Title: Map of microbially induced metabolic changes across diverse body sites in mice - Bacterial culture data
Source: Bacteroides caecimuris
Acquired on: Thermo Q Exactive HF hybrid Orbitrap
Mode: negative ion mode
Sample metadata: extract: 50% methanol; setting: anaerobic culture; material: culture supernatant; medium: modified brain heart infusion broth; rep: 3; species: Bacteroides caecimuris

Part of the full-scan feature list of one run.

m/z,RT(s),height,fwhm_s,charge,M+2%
116.928,44,2.0e6,7,-,-
231.930,44,4.5e5,8,1,2
96.960,44,2.5e5,3,-,-
117.928,44,2.1e5,7,1,-
124.954,44,1.7e5,3,-,-
85.999,45,5.6e5,4,-,-
185.924,45,2.4e5,4,-,-
139.931,45,2.0e5,4,-,-
216.853,47,1.9e5,6,-,-
135.970,48,3.4e5,4,1,3
316.737,48,1.6e5,18,-,-
155.873,48,1.6e5,5,-,-
247.808,48,1.5e5,4,-,-
217.016,49,1.4e5,3,-,-
99.925,50,6.3e5,11,1,2
145.050,51,1.7e5,4,1,-
312.835,53,1.7e5,14,-,-
89.024,55,2.2e6,4,1,-
161.045,55,2.0e5,9,1,29
229.032,55,1.6e5,4,1,-
260.969,55,1.4e5,4,1,-
200.092,56,7.6e5,3,1,-
103.040,56,2.8e5,3,1,-
91.003,56,2.1e5,13,1,-
156.102,56,2.0e5,3,-,-
195.810,56,3.7e5,8,1,-
112.985,56,3.4e5,10,1,1
197.807,57,4.4e5,8,1,49
134.894,59,4.0e5,35,-,-
165.040,59,2.1e5,5,1,-
234.819,59,1.7e5,8,-,-
101.024,59,1.5e5,6,1,-
188.949,63,1.8e5,6,1,2
171.946,63,1.7e5,8,1,3
111.019,66,3.4e6,12,1,-
186.076,67,1.4e5,12,-,-
105.960,69,1.5e5,5,-,-
173.962,87,2.0e5,4,-,-
117.919,87,1.7e5,12,-,-
186.076,88,1.6e5,6,1,-
147.066,89,1.5e6,6,1,1
158.045,89,1.5e6,5,1,1
114.056,89,7.2e5,5,1,-
287.087,89,4.4e5,5,1,1
241.082,89,1.8e5,5,1,-
184.006,89,1.7e5,4,1,-
142.033,89,1.4e5,5,1,-
218.048,90,4.8e5,7,1,4
84.009,90,2.4e5,5,1,-
238.107,90,1.7e5,7,1,-
234.112,91,4.2e5,7,1,-
105.989,91,2.4e5,20,-,-
146.921,91,1.5e5,22,-,-
241.107,91,1.3e5,8,1,-
116.920,91,7.0e5,15,-,-
154.050,91,2.4e5,7,1,-
166.053,93,2.2e5,9,1,-
148.952,93,1.4e5,10,-,-
75.008,94,2.5e5,6,-,-
61.988,94,1.8e5,11,-,-
89.024,95,2.8e6,11,1,-
190.964,95,1.2e6,15,1,-
343.138,95,7.2e5,11,1,1
84.009,95,3.0e5,5,-,-
142.928,95,2.7e5,22,-,-
83.025,95,1.8e5,9,-,-
297.133,95,1.6e5,12,1,-
128.035,95,1.5e5,12,1,-
234.076,95,6.3e5,8,1,-
247.998,95,6.1e5,13,1,3
184.061,95,2.4e5,14,-,-
382.197,95,1.5e5,10,1,-
257.113,95,1.5e5,6,1,-
306.093,95,1.4e5,10,1,-
172.097,96,2.5e6,7,1,-
126.904,96,1.1e6,22,-,-
131.034,96,5.3e5,7,1,-
169.991,98,1.0e7,4,1,5
184.097,98,7.0e5,5,1,-
241.118,98,3.3e5,7,1,-
84.009,98,2.7e5,5,-,-
126.001,98,8.3e6,4,1,4
158.081,98,1.5e6,6,1,1
144.066,98,2.4e5,5,1,-
202.108,98,2.0e5,6,1,-
117.043,98,1.5e5,2,-,-
101.933,99,1.9e6,24,-,-
98.939,99,8.6e5,24,-,-
231.930,99,4.8e5,24,1,-
132.867,99,3.8e5,16,-,-
133.014,99,3.7e5,15,1,-
134.864,99,2.7e5,14,-,-
117.042,99,2.7e5,3,-,-
134.865,99,1.6e5,16,-,-
128.017,100,2.9e6,5,1,4
172.007,100,5.3e5,4,1,4
117.042,100,4.2e5,3,-,-
116.995,100,2.4e5,3,-,-
101.006,100,1.5e5,4,-,-
116.995,101,8.6e5,4,-,-
117.043,101,3.2e5,3,-,-
185.006,101,1.7e5,4,-,-
116.928,101,1.5e5,4,-,-
73.029,102,7.1e6,4,1,-
117.019,103,1.7e8,16,1,1
100.933,103,1.8e7,24,1,3
144.923,103,6.0e6,26,1,1
99.008,103,3.8e6,16,1,-
145.923,103,6.8e5,23,1,-
116.995,105,8.8e5,6,1,-
117.042,105,1.0e6,5,-,-
117.027,105,2.1e5,4,1,-
273.000,105,1.7e5,20,-,-
257.027,106,8.0e5,20,1,-
117.043,106,7.1e5,2,-,-
116.995,106,8.6e5,3,1,-
117.029,106,1.8e5,2,1,-
316.737,108,1.5e5,17,-,-
117.043,108,5.6e5,3,-,-
117.042,109,7.9e5,6,1,-
116.995,110,7.6e5,2,-,-
217.944,110,4.1e5,14,-,-
117.027,110,1.4e5,4,-,-
116.995,111,6.4e5,5,-,-
216.943,112,3.9e6,15,1,-
116.996,112,3.2e5,2,-,-
116.995,113,5.2e5,2,-,-
298.941,113,2.0e5,2,-,-
117.042,114,6.6e5,2,1,-
116.996,114,3.1e5,3,-,-
135.970,115,8.1e5,20,-,-
214.949,115,1.9e5,15,-,-
99.925,115,1.4e5,4,-,-
116.995,115,5.7e5,4,-,-
117.042,117,4.4e5,2,1,-
117.042,117,1.9e5,3,-,-
117.042,119,2.8e5,3,-,-
116.996,119,2.2e5,3,-,-
99.925,120,2.2e5,5,1,-
117.042,120,2.6e5,4,-,-
116.995,122,1.9e5,4,-,-
178.050,122,1.7e5,8,1,-
116.928,122,2.0e5,8,-,-
117.042,123,1.5e5,3,-,-
99.925,124,2.3e5,9,-,-
84.009,126,1.7e5,6,-,-
113.926,128,2.1e5,98,-,-
115.920,130,4.1e6,100,-,-
116.920,130,4.4e5,97,-,-
119.034,137,2.5e6,17,1,1
225.087,139,2.2e6,16,-,-
241.118,142,8.4e5,21,1,1
226.090,142,2.4e5,15,-,-
206.081,155,2.1e5,14,1,-
130.050,160,3.1e5,14,-,-
190.053,162,2.3e5,14,1,4
227.103,164,3.9e5,19,1,1
122.024,174,3.3e5,14,1,-
228.033,174,2.0e5,12,-,-
290.070,191,1.4e5,16,1,-
227.103,192,9.3e5,10,1,1
328.077,192,7.7e5,15,1,1
131.071,192,4.5e5,9,1,-
183.933,192,4.3e5,38,-,-
83.025,192,1.7e5,5,-,-
117.055,192,1.3e5,8,1,-
165.055,193,1.4e5,8,1,-
84.009,193,8.3e5,46,1,-
103.040,193,2.0e5,17,-,-
134.894,194,7.9e5,23,-,-
99.925,194,4.2e5,7,-,-
133.014,194,2.2e5,12,-,-
111.019,194,2.1e5,13,-,-
243.061,195,2.0e6,17,1,-
289.066,195,1.2e6,17,-,-
136.891,195,2.3e5,17,-,-
333.092,195,6.7e5,9,1,2
279.037,195,3.7e5,10,1,27
258.097,195,2.0e5,8,1,-
200.858,195,1.4e5,19,-,-
100.933,196,7.6e6,28,-,-
101.933,196,8.4e5,29,-,-
102.932,196,2.2e5,25,1,-
218.102,197,1.9e5,23,-,-
225.087,200,9.6e5,11,1,1
188.949,200,5.1e5,32,-,-
114.019,200,4.0e5,8,1,-
99.925,201,4.5e5,16,-,-
211.071,203,8.4e5,11,1,-
213.087,205,5.7e5,8,-,-
90.027,206,4.6e5,51,-,-
90.009,208,2.9e5,7,1,2
105.960,208,6.3e5,7,1,4
316.737,208,1.4e5,9,-,-
126.904,209,5.5e5,11,-,-
89.024,210,1.4e7,51,-,-
75.008,210,2.7e5,47,-,-
244.081,210,6.1e5,7,1,1
200.092,212,1.7e5,7,1,-
105.989,213,6.4e5,9,-,-
